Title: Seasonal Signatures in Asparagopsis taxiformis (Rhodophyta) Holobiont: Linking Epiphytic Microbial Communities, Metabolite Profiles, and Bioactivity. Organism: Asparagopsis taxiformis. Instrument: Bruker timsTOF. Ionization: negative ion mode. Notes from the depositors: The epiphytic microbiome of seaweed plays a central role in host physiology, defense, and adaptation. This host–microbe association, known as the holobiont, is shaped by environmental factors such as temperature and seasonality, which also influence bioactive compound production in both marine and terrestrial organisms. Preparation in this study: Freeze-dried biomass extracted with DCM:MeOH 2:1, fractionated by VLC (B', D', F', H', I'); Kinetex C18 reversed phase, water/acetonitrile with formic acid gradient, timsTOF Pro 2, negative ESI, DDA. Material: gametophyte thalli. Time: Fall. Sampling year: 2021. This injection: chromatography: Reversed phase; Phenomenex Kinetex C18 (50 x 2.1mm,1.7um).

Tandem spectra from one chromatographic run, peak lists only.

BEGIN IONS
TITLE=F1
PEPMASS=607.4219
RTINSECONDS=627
126.9042 100
END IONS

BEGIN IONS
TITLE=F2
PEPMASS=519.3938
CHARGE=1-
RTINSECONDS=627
227.1766 5
473.3859 100
474.3875 40
475.3627 5
END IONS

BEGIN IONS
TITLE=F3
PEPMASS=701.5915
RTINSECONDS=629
227.1963 6
312.2910 15
313.2946 6
425.2195 3
456.2683 4
476.2701 4
641.5696 100
642.5745 43
643.4544 3
643.5727 13
END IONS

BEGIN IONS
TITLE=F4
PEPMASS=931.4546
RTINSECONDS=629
126.9052 100
803.5385 14
803.5821 8
804.5471 18
931.4498 27
END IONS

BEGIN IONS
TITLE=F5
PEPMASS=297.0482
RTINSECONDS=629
149.0073 52
239.0754 67
264.9845 46
265.9856 40
281.0141 51
297.0461 100
END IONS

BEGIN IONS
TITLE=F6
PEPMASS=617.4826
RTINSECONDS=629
363.1847 58
363.2197 10
364.1855 38
365.1800 12
531.3716 100
532.3776 42
533.3813 13
585.6700 7
601.4492 83
602.4564 25
603.4302 15
603.4523 19
617.4836 54
END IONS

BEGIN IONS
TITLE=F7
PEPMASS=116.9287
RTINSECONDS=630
100.9261 25
116.9284 100
END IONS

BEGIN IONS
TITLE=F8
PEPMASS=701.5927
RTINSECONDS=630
227.2009 5
253.2223 4
312.2931 12
313.2943 5
476.2736 7
641.5732 100
642.5744 44
643.5812 10
END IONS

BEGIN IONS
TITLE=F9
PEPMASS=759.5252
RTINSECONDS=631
116.9282 31
126.9043 8
161.1006 12
227.2024 100
228.2051 16
235.0832 6
253.0954 9
253.2160 53
254.2204 10
255.2323 10
283.2631 19
329.2890 16
463.2924 28
464.2966 5
699.5044 14
700.5077 8
759.5209 7
END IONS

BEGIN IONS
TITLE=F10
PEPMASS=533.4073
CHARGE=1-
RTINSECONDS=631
473.3852 100
474.3873 41
475.3858 10
END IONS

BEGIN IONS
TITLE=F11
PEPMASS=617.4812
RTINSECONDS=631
126.9057 7
174.0778 7
284.2613 7
308.2180 8
363.1838 100
364.1851 13
531.3725 69
532.3721 30
533.3667 9
533.3817 11
601.4153 7
601.4484 74
602.4538 31
603.4423 16
603.4519 12
617.4832 33
END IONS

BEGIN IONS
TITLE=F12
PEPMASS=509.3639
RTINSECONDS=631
433.2593 100
END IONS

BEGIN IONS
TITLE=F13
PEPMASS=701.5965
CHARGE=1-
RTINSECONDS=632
126.9049 4
312.2905 14
476.2689 4
497.2873 3
641.5724 100
642.5772 34
643.5771 12
END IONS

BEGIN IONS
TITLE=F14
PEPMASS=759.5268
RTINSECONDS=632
116.9286 18
126.9050 5
161.0475 5
161.0987 16
205.8518 4
227.2021 100
228.1988 6
228.2050 5
229.2056 7
235.0825 10
253.2169 60
254.2158 5
254.2246 6
255.2333 13
282.2551 6
283.2635 4
284.2702 5
329.2885 18
463.2877 10
464.2963 9
489.3085 7
699.4955 8
700.5027 5
END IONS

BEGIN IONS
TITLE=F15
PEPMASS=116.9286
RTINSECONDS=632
100.9257 35
116.9279 100
END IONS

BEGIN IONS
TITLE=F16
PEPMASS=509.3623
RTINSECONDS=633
364.1840 100
END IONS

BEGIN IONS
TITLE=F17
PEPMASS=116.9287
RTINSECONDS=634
100.9257 39
116.9287 100
END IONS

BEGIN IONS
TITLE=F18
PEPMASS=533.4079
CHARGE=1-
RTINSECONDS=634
473.3845 100
474.3879 35
475.3849 8
END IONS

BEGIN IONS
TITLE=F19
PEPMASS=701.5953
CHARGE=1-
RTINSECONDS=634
227.2011 3
312.2910 11
313.2919 3
496.2743 3
641.5735 100
642.5752 42
643.5780 11
650.2892 3
END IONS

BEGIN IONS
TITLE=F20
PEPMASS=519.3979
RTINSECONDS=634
219.0862 6
423.4166 6
457.3525 7
473.3854 100
474.3849 25
475.3799 19
END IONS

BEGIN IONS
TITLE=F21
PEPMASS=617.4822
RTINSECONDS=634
126.9032 7
363.1848 95
364.1867 23
531.3746 54
532.3749 24
533.3761 9
570.5172 6
601.4497 100
602.4506 25
603.4500 7
617.4847 35
END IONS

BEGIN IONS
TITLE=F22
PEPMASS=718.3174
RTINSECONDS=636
126.9048 10
244.8462 7
282.2774 10
312.2910 100
313.2959 25
314.2961 10
END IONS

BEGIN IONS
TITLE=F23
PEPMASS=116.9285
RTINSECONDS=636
100.9260 46
116.9291 100
END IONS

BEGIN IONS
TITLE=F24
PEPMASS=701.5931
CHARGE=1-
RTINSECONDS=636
126.9035 3
227.2016 3
253.2161 4
255.2344 7
312.2900 11
516.2897 3
641.5730 100
642.5745 59
643.5527 4
643.5795 9
655.4156 3
END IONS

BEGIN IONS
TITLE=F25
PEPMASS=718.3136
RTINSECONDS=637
312.2638 7
312.2906 100
313.2947 24
328.2811 8
670.6032 9
700.5378 7
END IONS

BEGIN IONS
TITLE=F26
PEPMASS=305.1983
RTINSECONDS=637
219.0878 99
220.0903 18
289.1647 94
305.1978 100
END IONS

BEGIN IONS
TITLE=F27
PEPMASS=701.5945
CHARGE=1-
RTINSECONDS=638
227.2026 7
312.2921 8
641.5708 100
642.5739 33
643.5737 11
END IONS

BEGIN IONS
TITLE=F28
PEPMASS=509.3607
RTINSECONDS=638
363.1858 100
END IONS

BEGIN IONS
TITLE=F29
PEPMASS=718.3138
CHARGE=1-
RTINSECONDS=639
141.0166 4
255.2314 6
312.2903 100
313.2939 21
578.2703 4
680.6137 5
END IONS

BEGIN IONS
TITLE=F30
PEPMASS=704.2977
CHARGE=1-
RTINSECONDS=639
312.2935 8
340.9952 5
405.8640 9
641.5726 24
642.5762 100
643.5737 40
644.5634 12
644.5819 7
645.5720 9
END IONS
